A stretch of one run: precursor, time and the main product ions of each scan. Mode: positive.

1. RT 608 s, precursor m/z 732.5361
85.101 10%
99.079 14%
109.063 9%
141.161 11%
149.065 11%
244.164 10%
293.188 10%
331.207 15%
336.982 12%
380.741 11%
383.145 16%
427.147 9%
502.416 9%
560.370 9%
613.225 10%
663.455 12%
687.446 10%
688.459 19%
691.910 12%
697.246 13%
729.495 21%
732.542 100%

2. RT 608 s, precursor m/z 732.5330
117.094 6%
161.129 6%
162.992 6%
165.006 8%
185.139 7%
197.089 6%
249.112 8%
255.152 8%
281.844 7%
307.715 6%
363.234 6%
440.362 10%
457.137 7%
473.012 7%
501.879 7%
636.929 6%
664.454 8%
671.245 6%
688.455 9%
700.508 6%
730.482 6%
732.535 100%

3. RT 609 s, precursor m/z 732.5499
155.180 40%
235.126 36%
261.141 33%
275.163 37%
277.121 31%
306.250 47%
309.149 47%
319.262 32%
341.120 33%
347.889 32%
349.120 31%
393.042 32%
395.002 36%
415.925 33%
454.987 36%
473.077 32%
670.456 33%
678.425 43%
688.463 100%
711.839 33%
730.491 52%
730.997 36%

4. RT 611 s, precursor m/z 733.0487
99.082 68%
166.172 55%
278.936 55%
293.697 100%
313.704 55%
325.028 61%
331.741 61%
361.250 77%
402.262 61%
435.287 80%
441.220 59%
506.680 68%
532.031 93%
564.988 61%
566.224 59%
567.112 68%
623.093 64%
677.326 55%
686.099 55%
726.504 70%
729.443 61%
730.561 59%

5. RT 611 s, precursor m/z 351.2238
179.069 17%
223.093 16%
228.153 6%
261.108 6%
283.134 5%
296.059 6%
303.195 7%
315.214 6%
333.149 6%
333.275 6%
349.143 21%
349.184 100%

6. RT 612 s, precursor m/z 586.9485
137.060 8%
151.073 6%
159.001 13%
210.118 9%
237.142 6%
241.937 8%
250.852 6%
253.088 9%
271.028 6%
289.690 8%
384.729 6%
416.980 8%
422.896 6%
437.214 6%
441.188 7%
449.293 7%
509.013 6%
553.136 6%
563.046 7%
580.320 6%
585.344 7%
586.945 100%

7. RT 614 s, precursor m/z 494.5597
113.019 40%
123.043 45%
138.999 41%
179.027 43%
197.087 36%
214.100 43%
217.095 60%
231.000 29%
259.030 34%
260.806 34%
263.015 31%
274.797 29%
281.002 45%
302.182 36%
306.183 29%
349.182 31%
350.987 34%
426.792 34%
437.139 29%
440.954 29%
463.116 34%
489.807 100%

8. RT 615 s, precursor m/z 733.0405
132.977 10%
193.091 8%
247.833 11%
264.165 15%
279.159 14%
322.214 22%
336.282 11%
338.884 10%
385.220 8%
433.272 8%
444.993 8%
465.147 11%
518.369 9%
525.350 8%
530.271 11%
622.898 19%
690.971 11%
715.391 8%
730.819 9%
731.010 14%
731.356 12%
733.038 100%

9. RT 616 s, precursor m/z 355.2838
123.032 5%
127.075 6%
151.072 6%
163.075 8%
207.097 5%
248.982 7%
286.986 5%
315.850 5%
339.187 5%
353.290 8%
355.287 100%

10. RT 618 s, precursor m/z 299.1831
90.966 9%
130.054 5%
154.096 9%
241.102 6%
253.175 9%
284.067 9%
297.149 8%
299.181 100%

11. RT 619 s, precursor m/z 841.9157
292.180 12%
309.162 7%
339.153 6%
369.906 9%
429.283 7%
438.288 10%
501.240 6%
583.410 8%
797.045 6%
797.114 9%
801.054 6%
822.230 6%
827.270 6%
838.581 6%
838.985 6%
839.581 14%
839.835 14%
840.079 15%
840.172 7%
840.263 11%
840.330 14%
841.912 100%

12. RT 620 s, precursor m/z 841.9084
99.080 16%
174.972 15%
225.073 14%
229.144 13%
244.165 15%
306.212 14%
319.212 16%
331.240 16%
349.128 19%
349.201 17%
484.011 15%
641.459 15%
678.985 16%
682.134 14%
797.561 19%
798.045 14%
837.837 18%
839.933 18%
840.123 19%
840.250 20%
840.340 45%
841.907 100%

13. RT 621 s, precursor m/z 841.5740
158.962 8%
247.024 9%
272.097 8%
283.106 10%
286.199 10%
291.138 8%
342.838 9%
362.234 9%
381.320 10%
387.759 11%
451.229 8%
453.290 8%
474.305 8%
496.832 9%
563.355 8%
796.541 13%
797.544 10%
813.018 10%
820.902 10%
839.609 12%
840.070 21%
841.584 100%

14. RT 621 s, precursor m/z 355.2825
101.073 8%
120.984 6%
153.041 9%
161.960 7%
163.142 6%
175.115 6%
207.133 5%
214.048 4%
219.064 9%
229.937 5%
265.150 5%
285.810 7%
286.008 10%
286.840 4%
313.014 4%
313.144 9%
324.246 7%
332.869 5%
352.094 7%
353.164 7%
353.274 5%
355.285 100%

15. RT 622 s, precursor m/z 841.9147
117.095 9%
123.043 7%
210.178 8%
217.099 8%
217.187 7%
311.116 7%
455.309 8%
493.322 9%
530.301 7%
550.346 8%
754.544 7%
797.055 7%
800.007 7%
810.633 8%
839.084 11%
839.387 7%
839.540 11%
839.607 7%
840.080 30%
840.276 8%
840.331 22%
841.917 100%

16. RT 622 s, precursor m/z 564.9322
134.980 9%
144.921 10%
173.174 16%
175.133 14%
201.055 13%
217.042 13%
237.110 10%
281.294 11%
327.894 11%
349.998 9%
395.279 10%
524.421 19%
524.972 10%
535.865 12%
559.411 10%
561.368 14%
561.525 27%
562.488 15%
562.526 19%
562.557 17%
563.374 41%
564.935 100%

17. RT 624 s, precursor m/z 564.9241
168.148 12%
173.076 8%
205.041 9%
218.077 9%
219.139 9%
227.205 8%
281.292 8%
282.281 12%
283.286 8%
283.311 11%
306.147 8%
307.152 9%
359.240 9%
384.952 8%
414.174 11%
489.374 9%
517.042 8%
561.524 31%
562.536 14%
562.575 10%
563.363 16%
564.921 100%

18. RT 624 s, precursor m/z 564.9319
80.948 5%
157.090 5%
179.072 6%
186.889 8%
187.151 6%
239.142 5%
266.036 5%
282.286 16%
307.314 5%
343.249 6%
348.954 5%
389.144 6%
463.307 6%
537.398 6%
561.417 7%
561.514 23%
562.532 8%
562.571 9%
563.268 10%
563.312 6%
563.378 12%
564.928 100%

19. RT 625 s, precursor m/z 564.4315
195.102 5%
196.979 4%
207.144 6%
217.109 5%
221.079 5%
261.133 5%
281.292 4%
282.275 4%
283.103 4%
283.262 4%
310.299 6%
311.198 4%
363.176 6%
377.193 4%
437.204 4%
449.238 5%
560.527 8%
561.399 10%
561.521 28%
562.407 10%
562.567 13%
564.426 100%

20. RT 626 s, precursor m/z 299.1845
90.977 7%
131.034 4%
132.986 5%
133.082 7%
135.007 5%
173.076 3%
188.908 5%
193.030 4%
235.991 4%
251.168 4%
253.176 4%
258.902 4%
273.116 3%
275.913 4%
283.170 5%
297.160 7%
297.248 12%
299.187 100%

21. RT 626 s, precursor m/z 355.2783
89.058 6%
121.065 9%
137.059 7%
178.962 7%
205.006 7%
209.076 6%
219.967 8%
244.867 9%
293.008 6%
304.899 7%
305.996 5%
313.251 7%
321.168 5%
332.858 6%
352.181 5%
353.195 6%
355.281 100%

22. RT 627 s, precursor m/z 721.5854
99.075 56%
157.121 82%
173.077 64%
178.134 79%
183.213 85%
197.084 77%
233.191 67%
267.131 77%
267.982 59%
277.232 77%
399.174 72%
462.305 62%
484.790 79%
489.441 59%
555.071 64%
685.430 100%
686.430 69%
699.959 97%
719.263 59%
719.350 79%
719.469 87%
719.750 64%

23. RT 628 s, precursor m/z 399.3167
113.963 41%
115.969 40%
135.968 28%
148.960 31%
150.958 34%
161.965 40%
187.107 33%
227.935 31%
237.080 37%
247.938 46%
335.885 30%
348.014 41%
358.001 53%
367.003 31%
367.987 41%
376.991 30%
377.993 100%
386.999 38%
396.243 33%
397.211 38%
397.306 43%
397.327 51%

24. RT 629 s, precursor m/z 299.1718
136.111 100%
198.905 84%
214.049 80%
283.184 88%
297.124 76%
297.241 80%

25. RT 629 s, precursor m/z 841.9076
233.188 7%
267.179 7%
312.245 9%
315.870 7%
381.960 9%
383.261 8%
389.249 7%
495.846 8%
628.751 10%
671.430 9%
722.195 10%
769.035 9%
794.372 8%
825.837 17%
828.675 8%
839.117 8%
839.595 13%
839.695 9%
840.085 8%
840.236 11%
840.324 32%
841.918 100%

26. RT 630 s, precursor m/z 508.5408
121.027 55%
164.080 65%
203.053 60%
209.074 70%
211.201 73%
245.079 53%
250.951 58%
267.167 53%
280.085 60%
283.040 58%
284.297 68%
309.159 100%
314.800 60%
335.839 63%
351.176 58%
359.234 68%
367.118 63%
424.799 63%
463.226 65%
464.867 53%
505.343 100%
506.296 58%

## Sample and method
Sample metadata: a blank or control run
